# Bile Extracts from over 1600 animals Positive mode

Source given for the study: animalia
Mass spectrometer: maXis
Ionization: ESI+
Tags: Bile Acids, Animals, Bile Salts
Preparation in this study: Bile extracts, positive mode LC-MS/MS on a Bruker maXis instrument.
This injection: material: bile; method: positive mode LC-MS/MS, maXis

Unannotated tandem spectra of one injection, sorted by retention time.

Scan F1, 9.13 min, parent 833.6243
783.6264	6;
784.6399	4;
813.5811	5;
813.6061	6;
814.5869	6;
815.5899	4;
829.6136	9;
830.5012	3;
830.5759	12;
830.6169	17;
831.6023	70;
833.6238	100

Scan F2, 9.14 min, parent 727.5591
107.0878	2;
119.0900	2;
133.1031	2;
193.1235	2;
223.0936	3;
317.2153	3;
439.2542	2;
603.4011	3;
639.4681	2;
656.4732	2;
669.4767	2;
671.4683	2;
709.5582	14;
710.5423	6;
711.5489	6;
712.5671	2;
713.5549	5;
723.5432	2;
724.5009	6;
724.5643	8;
725.5447	27;
727.5596	100

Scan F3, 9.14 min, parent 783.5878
142.9362	2;
147.1195	2;
184.0754	2;
226.9518	3;
232.9113	3;
647.4960	3;
665.5471	2;
715.5670	3;
716.5399	3;
739.5930	3;
751.5306	2;
763.5229	3;
765.5717	18;
766.5768	11;
767.5447	4;
767.5896	5;
779.5449	7;
780.5134	6;
780.5725	8;
781.4274	4;
781.5737	36;
783.5864	100

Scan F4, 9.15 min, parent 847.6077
225.1115	10;
226.9539	6;
233.1561	9;
239.1218	6;
301.2148	8;
577.4626	8;
591.4439	9;
631.4553	7;
649.4811	13;
650.4926	6;
675.4957	11;
733.5302	16;
734.5215	7;
735.5058	7;
827.5588	6;
829.5891	10;
830.5894	8;
843.6032	24;
844.5633	17;
844.6315	28;
845.6104	77;
847.6189	100

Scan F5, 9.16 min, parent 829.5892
226.9527	6;
251.1280	6;
301.2102	6;
659.5010	9;
759.5751	5;
763.5775	6;
783.6210	15;
784.6377	5;
809.5970	9;
811.6182	6;
813.5233	5;
813.5841	19;
813.6533	5;
814.5803	7;
814.6313	6;
825.5094	5;
825.5971	11;
826.5480	6;
826.5950	15;
826.6367	10;
827.6137	63;
829.5946	100

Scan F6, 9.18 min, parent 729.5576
709.5621	10;
710.5562	9;
711.5732	10;
712.5861	4;
713.5392	8;
714.5570	5;
726.5374	7;
727.5607	84;
729.5647	100

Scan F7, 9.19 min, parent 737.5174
164.9180	5;
226.9481	5;
232.9026	6;
523.3548	5;
551.4128	3;
627.4484	5;
628.4651	5;
689.4730	4;
689.5428	17;
690.4502	3;
690.5475	7;
719.4891	20;
720.4451	5;
720.5007	12;
721.4470	3;
721.5145	4;
733.5472	9;
734.5035	5;
734.5434	10;
735.5060	20;
735.5477	21;
737.5168	100

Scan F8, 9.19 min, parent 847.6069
225.1035	14;
233.1532	15;
249.1230	8;
591.4307	8;
631.4747	9;
649.4651	11;
673.4860	7;
675.4956	15;
733.5229	17;
734.5485	10;
799.6230	8;
825.6051	7;
826.6422	9;
827.6395	9;
829.5929	10;
829.6430	10;
830.6160	9;
831.6211	9;
843.6216	39;
844.6232	41;
845.4233	8;
845.6012	100

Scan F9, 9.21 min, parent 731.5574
710.5672	6;
711.5655	12;
712.5746	8;
713.5524	10;
714.5551	4;
727.5574	10;
728.4752	5;
728.5692	26;
729.3827	5;
729.5674	93;
731.5603	100

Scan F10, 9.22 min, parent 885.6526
191.0994	6;
226.9525	8;
659.4988	8;
673.4716	6;
701.5356	5;
717.5131	8;
717.5522	9;
727.5663	24;
728.5655	16;
815.6161	5;
837.6556	5;
865.6089	12;
867.6445	9;
868.6407	6;
870.6326	5;
881.5963	10;
881.6447	14;
882.5995	22;
883.4129	5;
883.5307	14;
883.6389	80;
885.6492	100

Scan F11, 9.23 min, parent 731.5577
671.5079	3;
710.5455	5;
711.5677	18;
712.5660	6;
713.5544	10;
714.5384	4;
727.5713	6;
728.4456	4;
728.5639	19;
729.5743	85;
731.5582	100

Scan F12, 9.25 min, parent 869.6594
158.9648	3;
217.1201	3;
226.9394	5;
249.1492	4;
303.1858	3;
385.2602	4;
659.5148	3;
660.4944	3;
727.5342	3;
850.6095	3;
851.5950	3;
851.6634	5;
852.6604	4;
853.6156	3;
853.6763	3;
865.5267	5;
865.6252	8;
866.6398	15;
867.3989	3;
867.4641	3;
867.6392	31;
869.6625	100

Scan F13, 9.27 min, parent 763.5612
226.9490	15;
249.1468	17;
251.1270	12;
317.2015	8;
319.1859	11;
387.2465	11;
455.3158	17;
456.3134	7;
489.3745	27;
490.3746	9;
547.4095	7;
591.4346	7;
703.4604	7;
703.5204	20;
704.5295	12;
741.5725	7;
742.5842	8;
743.5499	7;
759.5767	27;
760.5596	43;
760.5993	36;
761.5535	100

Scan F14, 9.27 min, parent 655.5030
122.0285	3;
133.1089	3;
134.1090	2;
157.1092	3;
178.0679	3;
181.1169	3;
192.1123	5;
200.1429	5;
200.9513	4;
226.9580	4;
257.1589	3;
275.1682	3;
293.2092	3;
587.4766	3;
591.4464	3;
652.4555	5;
652.5225	4;
652.5574	8;
653.2996	3;
653.3879	3;
653.4955	14;
655.5055	100

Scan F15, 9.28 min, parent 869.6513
225.1687	4;
226.9496	9;
233.1243	3;
301.2174	3;
367.2205	3;
468.3580	3;
669.5018	3;
701.4930	3;
733.4078	3;
799.5863	4;
801.6013	3;
804.5944	4;
837.6272	3;
851.6417	6;
852.6556	8;
853.6075	5;
853.6589	6;
865.6304	10;
866.6133	15;
867.4478	5;
867.6329	37;
869.6620	100

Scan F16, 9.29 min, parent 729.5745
159.1210	2;
232.9166	2;
235.1288	3;
320.8683	3;
659.4167	2;
659.5129	2;
671.5296	3;
672.5109	2;
672.5478	2;
709.5554	5;
710.5350	3;
711.5627	13;
712.5727	5;
713.5563	14;
714.5503	4;
725.5035	3;
726.4747	4;
726.5458	8;
727.4333	5;
727.5529	38;
727.9850	3;
729.5735	100

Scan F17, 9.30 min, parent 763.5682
165.0906	4;
200.9493	5;
226.9555	6;
249.1441	6;
251.1254	6;
317.1985	4;
319.1915	8;
387.2506	4;
439.2708	3;
455.3231	4;
489.3689	4;
703.5289	8;
704.5255	5;
713.5533	7;
714.5841	5;
743.5168	3;
743.5518	4;
745.5539	4;
759.5801	17;
760.5601	18;
761.5627	63;
763.5783	100

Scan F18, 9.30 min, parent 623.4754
158.9643	11;
200.1106	13;
226.9516	17;
255.1010	12;
317.1756	9;
317.2419	100;
318.2487	30;
325.2150	11;
340.3588	13;
347.2007	14;
351.9612	10;
365.2091	50;
366.2159	32;
455.9960	10;
475.9782	12;
477.9845	13;
540.0016	40;
558.0225	10;
603.4575	12;
621.4476	87;
621.8658	11;
623.4760	100

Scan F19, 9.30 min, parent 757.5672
142.9335	4;
183.0471	5;
226.9532	7;
366.1948	4;
396.2081	4;
489.3761	7;
631.4622	7;
699.5281	5;
707.5774	8;
711.5696	5;
713.5458	6;
713.5936	8;
738.5340	8;
739.5286	6;
740.5765	4;
741.5408	4;
743.5309	7;
743.5861	6;
754.4819	6;
754.5651	11;
755.5482	65;
757.5673	100

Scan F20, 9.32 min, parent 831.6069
657.4816	5;
659.5045	31;
660.4541	6;
660.5063	17;
661.5142	6;
699.5237	10;
701.5331	6;
715.5103	11;
717.5458	21;
718.4534	5;
718.5462	13;
783.6259	5;
784.6298	7;
813.5696	8;
814.6104	6;
815.6038	5;
827.5330	7;
827.6157	18;
828.6134	24;
829.4265	5;
829.6104	50;
831.6024	100

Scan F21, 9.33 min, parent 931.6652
225.1053	11;
226.9523	16;
249.1510	10;
291.1548	13;
405.2204	9;
657.4951	9;
659.4989	35;
660.4962	19;
701.5168	12;
715.4995	9;
716.5425	10;
717.5322	8;
717.5695	9;
731.5528	9;
817.5955	8;
913.6626	11;
915.6563	9;
927.6830	38;
928.6975	48;
929.5560	19;
929.6852	100;
931.6605	94

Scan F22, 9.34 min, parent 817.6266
249.1454	1;
250.1473	1;
282.1404	1;
305.1681	1;
690.5085	1;
707.5159	1;
747.5685	1;
785.5967	2;
786.5941	1;
797.6014	1;
798.5939	1;
799.6132	8;
800.6240	5;
801.6241	2;
802.6055	1;
813.6006	3;
814.5123	2;
814.6096	4;
814.6865	1;
815.6023	16;
817.6296	100

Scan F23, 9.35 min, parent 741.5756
135.1197	4;
145.1044	2;
164.9093	5;
200.9514	7;
201.1622	2;
249.1416	3;
270.9769	2;
336.9235	3;
547.3977	4;
678.5571	5;
683.5470	2;
723.5704	12;
724.5814	5;
725.5719	4;
726.5753	4;
737.5383	3;
738.3579	2;
738.4690	3;
738.5479	8;
739.4175	4;
739.5518	39;
741.5779	100

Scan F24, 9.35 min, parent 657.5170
159.1155	2;
163.1340	1;
175.0426	1;
192.1104	2;
200.1401	2;
200.9488	2;
222.1638	1;
226.9452	2;
260.1811	1;
317.2084	2;
319.1946	1;
375.2504	2;
389.1685	1;
391.2804	1;
460.2713	2;
515.4015	2;
620.4844	1;
642.3102	1;
654.5176	2;
655.5026	24;
655.6178	2;
657.5161	100

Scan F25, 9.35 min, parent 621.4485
200.1083	100;
201.1113	7;
204.9737	8;
214.1559	9;
226.9477	11;
244.1363	10;
289.9382	9;
290.9295	11;
311.2847	8;
317.2413	45;
325.2228	10;
365.2125	29;
393.9487	9;
455.9847	23;
475.9765	11;
477.9801	22;
494.0041	8;
539.9921	34;
558.0028	18;
603.4387	8;
619.4324	25;
621.4464	56

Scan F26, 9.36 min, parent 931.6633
225.1093	19;
233.1518	10;
282.1443	15;
291.1592	9;
657.4819	8;
657.5084	10;
659.4990	42;
660.4588	9;
660.5074	12;
661.4859	9;
715.5018	8;
717.5410	14;
731.5546	16;
732.5752	11;
817.6001	9;
913.6560	11;
915.6671	9;
927.6862	46;
928.6668	47;
929.4827	10;
929.6733	90;
931.6649	100

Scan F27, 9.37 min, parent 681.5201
96.0614	1;
147.1260	1;
169.1137	1;
175.1414	1;
200.9539	2;
208.9943	1;
345.2009	2;
402.8158	1;
610.3575	1;
621.4541	1;
637.5085	1;
666.5131	1;
678.5079	1;
678.5568	1;
679.4913	12;
681.5195	100

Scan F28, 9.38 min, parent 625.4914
158.9672	3;
200.1066	10;
200.9543	3;
201.1039	3;
226.9605	2;
256.2097	2;
311.2982	2;
331.9473	2;
340.3719	2;
373.9374	2;
393.9683	2;
455.9933	2;
539.9760	2;
540.0099	3;
560.4910	7;
561.4868	3;
621.9011	2;
622.0298	25;
623.0212	8;
623.4130	3;
623.4781	9;
625.4895	100

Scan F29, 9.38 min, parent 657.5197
109.0310	3;
142.9474	2;
145.1016	2;
148.0913	2;
157.0866	4;
184.8868	3;
190.1290	3;
216.9184	5;
221.1054	2;
226.9407	3;
272.1153	2;
296.1528	2;
319.2185	4;
374.1815	2;
386.9375	3;
569.3876	2;
654.4670	2;
654.5168	6;
655.3641	3;
655.4170	10;
655.5029	26;
657.5195	100

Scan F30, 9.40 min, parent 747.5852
200.9532	6;
249.1494	2;
336.9286	2;
547.4088	3;
729.5840	13;
730.5834	7;
731.5519	2;
731.5901	3;
743.5955	4;
744.4186	2;
744.5635	17;
745.4024	3;
745.5770	52;
747.5864	100

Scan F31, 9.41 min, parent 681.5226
135.1135	5;
145.0928	5;
147.1005	4;
159.1084	4;
187.1397	5;
216.9225	5;
226.9654	6;
250.1231	4;
268.9468	4;
292.2691	4;
345.2074	6;
361.2639	4;
405.3334	4;
539.3986	7;
567.2736	4;
678.4782	5;
678.5231	7;
679.4381	16;
679.4726	12;
679.5231	16;
681.5170	100

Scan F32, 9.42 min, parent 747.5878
109.1042	2;
121.1004	2;
136.0076	2;
137.1362	3;
200.9539	5;
221.1182	2;
270.9809	2;
280.1713	2;
282.1427	2;
336.9272	2;
404.9125	2;
489.3653	2;
713.5430	2;
727.5699	2;
729.5844	11;
730.5942	8;
731.5784	2;
743.5549	6;
744.3970	2;
744.5790	13;
745.5794	34;
747.5881	100

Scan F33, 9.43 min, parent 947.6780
158.9594	5;
226.9501	8;
232.9130	7;
233.1475	15;
250.1313	5;
503.2737	5;
649.4919	5;
675.4597	5;
675.5044	12;
676.4803	5;
741.5423	5;
879.6508	6;
882.5966	5;
929.6719	15;
930.6766	8;
943.6258	14;
943.6840	22;
944.5687	8;
944.6671	23;
945.5242	6;
945.6805	42;
947.6811	100

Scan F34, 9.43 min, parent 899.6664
107.0855	5;
199.1321	6;
216.9237	6;
226.9544	15;
251.1317	6;
265.1344	7;
405.2348	6;
660.5139	7;
765.5889	8;
852.6638	6;
878.6141	5;
881.6737	8;
882.6638	6;
884.6875	6;
895.6302	23;
895.6852	30;
896.5624	6;
896.6160	20;
896.6788	37;
897.4617	8;
897.6467	74;
899.6729	100

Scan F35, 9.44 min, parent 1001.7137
226.9238	12;
226.9559	20;
291.1609	8;
319.1837	9;
362.9220	9;
659.5043	14;
743.5413	13;
744.5553	8;
799.6098	10;
885.6381	8;
885.6824	10;
929.6813	11;
933.6891	9;
983.6902	14;
985.7285	10;
997.5987	14;
997.7306	52;
998.5243	9;
998.6945	45;
998.7472	40;
999.5715	16;
999.7156	100

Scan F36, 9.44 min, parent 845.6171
123.0477	10;
159.1182	8;
165.0945	10;
175.1139	8;
249.1458	11;
291.1633	14;
557.4335	8;
675.5232	8;
713.5162	8;
715.4741	8;
783.5446	8;
799.6194	37;
800.6243	31;
825.4435	9;
825.6102	11;
826.6198	9;
829.5918	9;
841.5439	11;
841.6263	38;
842.6304	48;
843.3416	9;
843.6198	100

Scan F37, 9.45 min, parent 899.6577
226.9440	5;
235.0937	5;
333.2061	6;
415.1650	9;
563.2001	5;
563.2326	7;
619.2832	5;
659.5120	4;
715.5098	5;
789.5734	5;
829.6360	8;
831.6149	5;
849.6606	4;
881.6171	4;
883.6812	5;
895.5751	4;
895.6656	16;
896.6587	26;
897.3904	5;
897.4831	7;
897.6761	59;
899.6708	100

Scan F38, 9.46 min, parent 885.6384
133.1017	6;
235.1270	11;
249.1447	9;
265.1511	9;
301.2164	6;
387.2465	6;
627.4258	6;
657.4825	7;
727.5559	6;
727.5992	8;
747.5637	7;
757.5377	6;
817.5698	14;
817.6454	19;
818.5926	7;
818.6426	14;
837.6751	8;
881.6077	19;
881.6409	19;
882.6274	24;
883.3969	7;
883.6714	100

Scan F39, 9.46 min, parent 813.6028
301.2183	5;
681.5101	5;
713.5337	4;
742.5982	5;
743.5673	5;
745.5586	5;
747.5709	15;
748.5982	5;
792.5708	5;
793.5826	5;
794.6139	5;
795.5654	6;
795.6070	8;
796.5614	6;
799.6239	35;
800.6370	7;
809.5715	9;
810.5286	5;
810.6177	18;
811.3767	6;
811.6088	66;
813.5970	100

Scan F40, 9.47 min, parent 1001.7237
233.1424	9;
249.1501	7;
291.1350	7;
319.1917	10;
330.0902	7;
379.1958	6;
619.4172	6;
675.4625	6;
826.5923	6;
885.6331	7;
885.6679	9;
983.7192	11;
984.7244	9;
985.6743	7;
997.4879	6;
997.6085	10;
997.6988	24;
998.5009	9;
998.7191	35;
999.5685	13;
999.7166	60;
1001.7333	100

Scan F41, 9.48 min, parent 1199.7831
115.0711	2;
123.0432	3;
163.0865	2;
226.9546	2;
233.1472	2;
249.1023	2;
278.1606	2;
396.2166	2;
428.2856	2;
435.2209	2;
437.2314	2;
616.3855	2;
809.5369	2;
831.6130	2;
883.6141	2;
1083.6393	2;
1152.8630	2;
1195.8193	3;
1196.6561	2;
1196.7650	2;
1197.7977	8;
1199.7778	100

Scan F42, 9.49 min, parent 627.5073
125.0536	3;
135.1199	3;
156.9911	3;
200.9544	4;
216.9254	4;
226.9561	3;
311.2962	4;
315.1724	3;
475.2794	3;
485.4091	3;
559.4354	4;
560.4999	3;
567.4585	4;
625.3670	4;
625.4993	31;
625.6341	5;
627.5094	100

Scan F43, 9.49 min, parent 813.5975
135.1195	5;
233.1417	6;
249.1407	5;
303.1374	7;
742.6119	5;
747.5927	12;
748.6126	10;
785.6089	9;
793.5859	8;
793.6226	6;
794.5956	7;
795.5883	9;
797.6265	8;
799.6162	34;
800.5946	5;
809.6075	21;
810.5146	6;
810.6000	21;
811.4172	8;
811.4739	12;
811.6121	93;
813.6057	100

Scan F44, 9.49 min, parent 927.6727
163.0734	6;
226.9523	7;
301.2149	6;
659.5044	35;
660.5119	12;
715.5228	8;
717.5513	15;
731.5372	8;
799.5352	6;
815.5759	6;
877.6847	6;
909.6741	11;
911.6804	6;
923.5894	9;
923.6237	9;
923.6944	8;
924.6266	18;
924.6818	12;
924.7169	14;
925.5087	9;
925.6888	59;
927.6678	100

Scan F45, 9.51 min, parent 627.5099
158.9745	5;
214.1378	5;
216.1515	5;
216.9230	5;
218.9236	8;
219.0745	4;
226.9495	16;
233.0933	5;
311.3024	7;
312.2675	4;
340.3355	7;
340.3546	9;
362.2306	5;
560.4761	4;
560.5126	5;
597.4717	5;
624.0132	5;
624.5856	6;
625.3722	12;
625.4351	13;
625.5035	31;
627.5076	100

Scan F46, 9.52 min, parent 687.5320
101.0654	5;
133.1091	4;
147.1135	4;
200.1465	5;
226.9429	7;
249.1502	5;
250.1551	5;
370.2300	4;
371.2075	4;
405.1803	4;
453.3165	4;
561.4586	4;
629.4966	7;
655.5011	5;
656.4961	4;
684.4937	7;
684.5542	19;
685.4234	12;
685.4807	18;
685.5156	19;
685.5687	15;
687.5364	100

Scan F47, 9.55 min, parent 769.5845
164.9160	4;
226.9516	29;
698.6405	5;
699.5099	4;
719.5328	4;
723.5632	4;
724.5779	6;
751.6237	8;
752.6062	6;
765.5763	8;
766.5352	8;
766.5868	12;
767.1597	7;
767.3877	6;
767.5867	100

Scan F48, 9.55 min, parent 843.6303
158.9681	12;
164.9157	11;
200.9493	12;
226.9535	9;
232.9049	9;
251.1299	10;
336.9269	11;
411.2880	12;
489.3595	11;
629.4587	8;
673.5007	9;
774.6199	11;
793.6511	18;
799.5728	15;
799.6182	30;
823.6341	14;
839.6218	30;
840.5801	19;
840.6342	29;
841.4465	9;
841.6069	95;
841.6382	100

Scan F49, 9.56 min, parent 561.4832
150.9392	3;
153.1357	2;
200.9603	2;
203.1689	2;
559.3630	3;
559.4536	4;
561.4823	100

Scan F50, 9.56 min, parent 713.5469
123.0415	2;
151.0753	1;
164.9156	1;
209.0481	1;
214.0826	1;
250.1530	4;
251.1267	1;
251.1586	1;
282.1438	5;
318.2116	2;
354.2547	1;
645.5060	2;
646.4963	2;
681.5222	3;
682.5413	2;
709.5182	1;
710.5148	2;
711.1965	1;
711.3928	1;
711.5466	3;
711.5812	4;
713.5464	100

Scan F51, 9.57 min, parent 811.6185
142.9409	7;
164.9220	26;
226.9604	5;
232.9065	24;
300.8892	9;
672.6315	6;
683.5191	5;
741.5477	4;
747.5811	7;
761.6097	7;
763.6051	5;
791.5839	5;
793.5800	7;
794.6141	7;
795.5792	6;
796.5729	6;
797.5923	6;
807.5698	5;
807.6110	5;
808.5865	16;
809.5992	35;
811.6151	100

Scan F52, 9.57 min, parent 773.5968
107.0898	3;
139.1166	3;
158.9652	6;
164.9191	7;
226.9523	10;
233.1517	3;
397.2677	3;
560.4600	3;
561.3939	4;
639.4935	14;
640.5037	5;
713.5259	4;
725.5409	4;
729.5457	3;
753.5685	6;
769.5405	8;
769.6100	15;
770.5989	26;
771.3931	5;
771.4426	5;
771.5883	27;
773.6045	100

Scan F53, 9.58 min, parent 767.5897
158.9672	5;
200.9525	8;
226.9455	25;
251.1078	5;
251.1299	8;
317.1988	7;
319.1895	7;
485.3241	5;
591.4294	6;
594.4991	5;
641.4813	6;
689.5418	7;
697.5356	5;
698.6375	11;
705.5804	5;
723.5695	7;
751.6016	12;
763.5581	15;
764.5640	16;
765.4413	6;
765.5802	41;
767.5946	100

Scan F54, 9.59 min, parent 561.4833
142.9383	6;
175.0374	6;
176.0698	8;
202.1597	6;
218.9239	21;
521.3753	7;
559.5299	6;
561.4805	100

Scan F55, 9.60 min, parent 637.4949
121.1043	7;
158.9636	49;
164.9233	18;
200.9497	6;
226.9503	55;
227.9586	7;
264.2725	5;
530.3760	6;
635.4374	15;
635.4685	17;
637.4968	100

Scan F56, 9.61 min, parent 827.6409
216.9201	6;
217.1201	3;
226.9545	7;
249.1456	5;
555.4056	9;
557.4316	11;
558.4481	4;
717.5427	5;
783.5547	3;
807.5817	4;
808.5437	3;
809.6121	4;
810.6090	4;
810.6440	5;
811.6105	4;
811.6478	4;
823.6142	6;
824.5706	8;
824.6270	8;
825.4728	5;
825.6368	67;
827.6453	100

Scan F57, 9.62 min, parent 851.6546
199.1417	4;
226.9574	9;
233.1548	4;
617.4589	4;
676.4805	4;
715.4949	4;
715.5751	5;
833.5316	4;
833.6254	16;
834.6594	10;
835.6412	7;
837.5750	5;
847.5281	5;
847.5881	12;
847.6378	16;
848.4193	4;
848.4772	8;
848.5936	12;
848.6291	13;
849.4152	5;
849.6221	57;
851.6492	100

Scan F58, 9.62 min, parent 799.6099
158.9581	4;
226.9548	10;
233.1269	5;
235.1249	7;
249.1483	10;
301.2104	7;
369.2815	4;
689.4745	5;
689.5069	4;
725.5463	5;
737.5096	4;
741.5798	15;
742.5938	8;
743.4847	5;
743.5559	14;
783.5834	5;
795.6241	22;
796.4783	5;
796.6043	32;
797.3941	4;
797.5988	53;
799.6180	100

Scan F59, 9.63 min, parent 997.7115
158.9620	9;
226.9520	30;
289.1358	14;
305.1639	13;
359.2252	12;
360.2231	10;
420.8778	9;
446.2824	12;
659.5025	10;
725.5512	10;
799.6299	11;
826.5876	9;
827.6207	10;
952.6883	8;
981.7460	8;
983.7252	9;
993.6517	15;
993.7260	37;
994.6305	18;
994.7190	25;
995.7409	86;
997.7210	100

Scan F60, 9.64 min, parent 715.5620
249.1516	1;
250.1477	2;
282.1355	2;
645.5002	2;
712.5169	2;
713.5477	35;
715.5588	100

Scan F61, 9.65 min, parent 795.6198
147.1176	6;
226.9394	4;
249.1483	5;
301.2143	4;
727.5266	4;
729.5286	4;
735.5787	4;
737.5560	7;
741.5095	4;
741.5843	5;
777.6169	11;
778.5448	5;
778.6161	5;
778.6689	4;
791.5640	4;
791.6067	5;
792.5195	4;
792.5928	10;
793.4144	5;
793.4902	10;
793.5878	43;
795.6229	100

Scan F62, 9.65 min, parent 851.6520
233.0909	4;
249.1436	4;
282.1411	4;
439.2772	4;
446.8942	4;
715.5107	9;
715.5537	10;
716.5687	5;
807.6779	3;
829.6349	4;
833.6212	16;
834.6263	8;
834.6658	8;
835.6743	4;
847.5685	9;
847.6133	11;
848.4799	6;
848.6396	15;
849.4624	6;
849.5392	15;
849.6378	43;
851.6466	100

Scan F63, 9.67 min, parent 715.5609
123.0382	1;
175.1108	1;
249.1392	1;
250.1555	2;
282.1379	2;
683.4731	1;
683.5386	1;
684.5361	1;
712.5293	1;
713.3844	1;
713.5482	10;
715.5601	100
